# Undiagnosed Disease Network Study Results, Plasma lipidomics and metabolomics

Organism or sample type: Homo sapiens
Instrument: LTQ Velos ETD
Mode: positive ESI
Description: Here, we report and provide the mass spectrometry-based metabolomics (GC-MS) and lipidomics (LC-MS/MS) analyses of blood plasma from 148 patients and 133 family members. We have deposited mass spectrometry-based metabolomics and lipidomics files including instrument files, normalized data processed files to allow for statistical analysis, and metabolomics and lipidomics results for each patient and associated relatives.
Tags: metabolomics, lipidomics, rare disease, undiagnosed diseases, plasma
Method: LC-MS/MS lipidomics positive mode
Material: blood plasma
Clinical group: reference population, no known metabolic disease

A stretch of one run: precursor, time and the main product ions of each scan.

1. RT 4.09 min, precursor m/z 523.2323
(123.1049 64)
(349.2508 66)
(393.2903 147)
(407.3052 64)
(423.3084 91)
(435.3532 99)
(463.3320 224)
(465.1757 999)
(505.2955 400)
(506.1845 78)

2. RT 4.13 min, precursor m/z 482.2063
(237.1147 59)
(367.2121 53)
(421.2543 83)
(422.3697 88)
(423.2614 49)
(424.2097 58)
(447.2624 48)
(463.3455 160)
(464.3156 346)
(465.2098 999)

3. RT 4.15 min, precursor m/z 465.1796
(331.0995 36)
(377.1485 31)
(387.1755 649)
(409.1217 368)
(433.1432 999)

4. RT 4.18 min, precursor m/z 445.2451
(313.2368 119)
(385.2936 231)
(387.1506 108)
(399.2181 111)
(409.2474 187)
(410.2180 129)
(427.2344 999)
(428.2080 655)
(429.0568 428)
(436.7643 303)

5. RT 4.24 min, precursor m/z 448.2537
(99.0395 168)
(115.0461 169)
(169.1196 243)
(318.1711 372)
(391.1176 184)
(392.1198 842)
(413.2694 281)
(430.3116 400)
(431.1689 999)
(448.2598 400)

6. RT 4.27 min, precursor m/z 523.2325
(249.2997 63)
(409.2710 63)
(435.2733 86)
(463.2552 188)
(464.4486 65)
(465.1988 999)
(477.2736 82)
(504.5578 129)
(505.3372 434)
(506.2821 72)

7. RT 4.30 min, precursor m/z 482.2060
(351.2601 36)
(352.2361 49)
(393.3123 36)
(421.3146 68)
(422.2473 64)
(423.3292 45)
(447.3130 45)
(463.3529 127)
(464.4217 268)
(465.2656 999)

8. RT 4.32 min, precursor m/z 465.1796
(331.1437 39)
(377.0695 31)
(387.1884 614)
(409.1247 453)
(433.1602 999)

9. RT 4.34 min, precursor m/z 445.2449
(347.1449 81)
(357.1725 89)
(385.2577 159)
(387.2495 100)
(399.3988 139)
(409.3478 188)
(427.2756 999)
(428.3902 501)
(429.1620 305)
(436.8527 269)

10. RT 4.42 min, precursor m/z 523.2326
(283.1187 33)
(351.3202 30)
(465.1823 999)
(505.5025 120)

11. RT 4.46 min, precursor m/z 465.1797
(331.1503 42)
(387.1947 627)
(409.1377 249)
(433.1483 999)
(433.8201 31)

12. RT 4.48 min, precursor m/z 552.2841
(422.2768 42)
(464.2551 38)
(465.1653 999)
(492.2618 33)
(517.3145 54)
(533.4149 63)
(534.3552 128)
(535.2834 83)

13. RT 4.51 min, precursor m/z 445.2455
(313.2894 134)
(333.2225 138)
(387.2988 130)
(401.3128 123)
(409.4315 177)
(410.2494 131)
(427.3430 999)
(428.2841 630)
(429.0911 323)
(436.8772 217)

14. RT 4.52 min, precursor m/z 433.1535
(321.0612 245)
(347.0911 59)
(377.1104 999)
(387.2107 66)
(388.1965 43)
(415.2903 34)

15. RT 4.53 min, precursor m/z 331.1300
(83.0916 99)
(101.0810 49)
(175.0461 676)
(181.0511 56)
(227.0589 77)
(231.0975 410)
(275.0935 999)
(313.2099 89)

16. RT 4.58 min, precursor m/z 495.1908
(369.1618 142)
(439.1174 999)
(495.1938 341)

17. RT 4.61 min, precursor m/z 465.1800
(331.1467 39)
(387.1925 623)
(409.1239 249)
(433.2175 999)

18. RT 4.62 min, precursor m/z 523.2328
(279.1357 83)
(321.3058 62)
(393.2153 158)
(463.3238 145)
(465.2274 983)
(477.3845 88)
(479.3098 75)
(504.4717 95)
(505.3452 290)
(523.2301 999)

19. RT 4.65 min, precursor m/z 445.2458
(255.1479 111)
(269.2490 108)
(313.2156 123)
(355.2604 120)
(381.3291 103)
(399.3360 196)
(409.3294 342)
(427.2821 999)
(428.3424 290)
(429.1705 366)

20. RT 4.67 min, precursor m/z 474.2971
(123.0557 64)
(169.1841 58)
(387.1542 322)
(397.3444 70)
(411.2869 55)
(429.4204 60)
(439.3181 276)
(455.3889 155)
(456.3860 207)
(457.2783 999)

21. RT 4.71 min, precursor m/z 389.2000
(332.1339 286)
(333.1358 999)
(389.1974 391)

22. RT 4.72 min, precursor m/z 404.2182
(99.0964 48)
(125.0887 46)
(141.1444 42)
(157.1526 67)
(327.2565 43)
(341.1650 82)
(369.2235 156)
(385.2443 65)
(386.2762 182)
(387.1808 999)

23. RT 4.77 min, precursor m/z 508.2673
(122.0549 999)
(123.0790 139)
(157.1027 122)
(378.2250 109)
(445.2193 117)
(448.2686 180)
(473.2482 117)
(489.3228 280)
(490.3190 513)
(491.3049 326)

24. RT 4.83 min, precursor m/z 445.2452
(357.1446 152)
(385.3002 202)
(387.0687 115)
(399.2543 188)
(409.3043 131)
(426.6850 138)
(427.3070 999)
(428.2746 600)
(429.0996 281)
(436.7871 213)

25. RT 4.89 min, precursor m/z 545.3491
(415.2683 174)
(441.2010 105)
(447.2031 119)
(457.2043 195)
(485.2307 177)
(487.3022 180)
(509.3861 138)
(510.3536 175)
(527.2174 999)
(528.2966 543)

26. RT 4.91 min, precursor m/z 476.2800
(111.0650 53)
(113.0440 95)
(123.0801 115)
(157.0256 93)
(346.2615 145)
(399.3058 90)
(441.2466 201)
(457.3385 119)
(458.4206 246)
(459.2658 999)

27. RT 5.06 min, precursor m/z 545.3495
(267.2081 337)
(415.2772 353)
(468.2659 240)
(485.2204 440)
(501.3579 272)
(509.2015 313)
(510.3240 389)
(513.3978 200)
(527.4485 999)
(528.3956 787)

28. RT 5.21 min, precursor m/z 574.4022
(401.0729 128)
(444.2818 127)
(497.3527 118)
(514.2892 94)
(516.4088 91)
(538.1938 87)
(539.2883 663)
(555.6092 153)
(556.5101 590)
(557.3225 999)

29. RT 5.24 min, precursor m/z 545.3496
(211.2079 140)
(415.0535 171)
(487.3102 177)
(489.2288 156)
(509.3682 154)
(510.2414 134)
(526.6214 297)
(527.3420 553)
(528.2855 195)
(536.5382 999)

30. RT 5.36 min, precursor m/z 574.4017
(497.2182 152)
(511.3183 108)
(514.3730 181)
(521.3411 138)
(538.0373 121)
(539.2986 934)
(555.8196 228)
(556.7667 971)
(557.4025 999)
(565.2203 162)

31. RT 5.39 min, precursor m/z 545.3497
(300.3333 185)
(343.2073 145)
(410.9256 216)
(415.2068 184)
(487.4612 337)
(499.3886 212)
(527.4874 718)
(528.4494 999)
(535.8194 179)
(536.5592 875)

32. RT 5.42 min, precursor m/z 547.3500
(417.3376 73)
(459.3574 52)
(487.3759 127)
(489.3374 59)
(512.3753 47)
(528.8293 129)
(529.4526 353)
(530.3804 260)
(538.9282 37)
(547.3459 999)

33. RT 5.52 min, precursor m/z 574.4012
(401.2670 87)
(497.2752 65)
(539.2012 472)
(555.2905 83)
(556.3799 296)
(557.3151 999)
(564.7883 300)
(565.4009 446)
(566.0708 69)
(574.4094 311)

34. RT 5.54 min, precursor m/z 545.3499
(193.1531 448)
(343.2088 216)
(417.3599 216)
(473.2099 244)
(501.2505 227)
(509.3615 374)
(510.4766 453)
(515.2844 235)
(527.5086 999)
(528.3400 657)

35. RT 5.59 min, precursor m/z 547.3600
(417.3382 148)
(487.2383 399)
(488.3531 130)
(489.4039 100)
(503.2805 124)
(511.4916 103)
(528.6530 186)
(529.4111 999)
(530.3736 618)
(538.2562 97)

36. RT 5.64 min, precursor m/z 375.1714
(263.0470 620)
(319.1096 999)
(375.1721 436)

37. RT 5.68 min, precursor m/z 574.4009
(123.0691 114)
(179.1648 80)
(401.3256 113)
(444.3063 127)
(497.5291 106)
(511.3766 85)
(538.4022 134)
(539.2477 480)
(556.3718 349)
(557.3257 999)

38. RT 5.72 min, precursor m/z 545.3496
(185.1343 220)
(273.2397 302)
(413.2465 302)
(415.2279 385)
(482.2615 264)
(509.4442 384)
(510.2921 500)
(526.5207 330)
(527.5004 999)
(528.3195 568)

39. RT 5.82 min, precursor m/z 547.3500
(103.0383 999)
(133.0853 856)
(277.2146 741)
(278.2209 740)
(447.6974 513)
(465.5221 486)
(486.1461 411)
(512.3256 565)
(525.0916 425)
(529.5172 471)

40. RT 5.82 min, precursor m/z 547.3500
(417.2842 170)
(487.3028 131)
(489.3997 70)
(511.3535 329)
(512.3810 260)
(529.2887 953)
(530.3246 977)
(538.1602 262)
(538.9645 83)
(547.3432 999)

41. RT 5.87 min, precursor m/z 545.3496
(393.2057 289)
(415.3416 351)
(445.3752 306)
(457.4267 471)
(485.4863 379)
(487.3495 393)
(510.4451 309)
(527.0756 999)
(527.7337 325)
(528.3951 713)

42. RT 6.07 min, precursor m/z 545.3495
(180.0613 178)
(241.1845 153)
(269.1085 190)
(297.1633 174)
(352.2911 195)
(371.2672 196)
(372.4499 263)
(485.2026 151)
(527.3126 999)
(528.4073 203)

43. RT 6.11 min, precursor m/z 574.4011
(239.1860 132)
(481.4073 219)
(487.2011 119)
(521.2518 206)
(523.7120 164)
(539.2024 800)
(555.5804 235)
(556.5316 343)
(557.3674 999)
(564.8962 122)

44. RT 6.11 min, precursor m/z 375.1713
(263.0467 455)
(319.1093 999)
(375.1717 589)

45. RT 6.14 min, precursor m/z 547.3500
(417.3970 152)
(483.5723 102)
(485.5698 94)
(487.2828 427)
(488.4459 108)
(489.3204 116)
(512.3857 109)
(528.5389 121)
(529.4567 999)
(530.4521 687)

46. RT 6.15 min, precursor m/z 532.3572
(431.2091 212)
(487.2693 999)
(487.9322 30)
(515.3255 929)

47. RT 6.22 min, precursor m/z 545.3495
(299.9530 102)
(415.2899 223)
(457.3227 153)
(485.3647 330)
(501.1784 135)
(509.3752 237)
(510.3857 232)
(511.4572 101)
(527.3375 999)
(528.4280 498)

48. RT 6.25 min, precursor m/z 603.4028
(473.2390 35)
(543.2711 42)
(545.3386 999)
(585.3608 133)
(586.3391 70)

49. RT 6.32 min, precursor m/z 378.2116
(97.1109 308)
(99.0700 643)
(113.0463 356)
(115.0947 331)
(123.1576 327)
(141.1112 378)
(157.0726 340)
(248.1798 453)
(360.3081 999)
(361.2539 682)

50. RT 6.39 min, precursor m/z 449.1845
(147.0243 67)
(165.0055 31)
(243.0164 999)
(361.2193 31)
(417.1584 248)
(431.3455 150)

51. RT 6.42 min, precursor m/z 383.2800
(123.0456 36)
(253.0498 70)
(271.1507 999)
(295.1541 50)
(323.1174 74)
(337.2421 32)
(347.2320 54)
(365.2254 286)

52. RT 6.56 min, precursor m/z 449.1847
(146.9710 90)
(243.0031 999)
(361.1531 39)
(389.2656 33)
(417.1346 238)
(431.2909 200)
(432.2057 31)

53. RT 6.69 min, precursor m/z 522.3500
(104.1067 37)
(184.0733 999)
(185.0771 359)
(186.0778 271)
(504.3361 42)

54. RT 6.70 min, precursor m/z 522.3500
(184.0933 799)
(185.0564 339)
(186.0623 238)
(502.4694 47)
(503.4211 191)
(504.3362 999)
(505.0068 42)

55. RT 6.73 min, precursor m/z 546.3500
(104.1067 434)
(105.1101 120)
(184.0732 999)
(185.0768 370)
(186.0776 210)
(528.3352 100)
(546.3444 377)

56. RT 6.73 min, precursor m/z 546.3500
(184.0736 272)
(185.0762 77)
(527.4058 999)
(528.3492 511)
(529.3336 155)
(546.3499 46)

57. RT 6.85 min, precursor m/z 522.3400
(104.1068 433)
(105.1100 133)
(184.0733 999)
(185.0769 388)
(186.0777 251)
(504.3355 91)
(522.3453 158)

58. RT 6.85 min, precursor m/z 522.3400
(184.0449 265)
(185.0657 105)
(186.1307 58)
(502.4768 50)
(503.3596 380)
(504.3775 999)

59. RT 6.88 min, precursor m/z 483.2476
(104.1068 379)
(146.9818 269)
(184.0733 999)
(185.0769 47)
(299.2581 34)
(337.2737 144)
(439.2211 36)
(464.3132 91)
(483.2485 834)

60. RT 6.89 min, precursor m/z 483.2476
(104.1039 132)
(146.9620 51)
(184.0442 344)
(337.3130 34)
(359.2953 49)
(464.3392 999)
(465.3116 453)
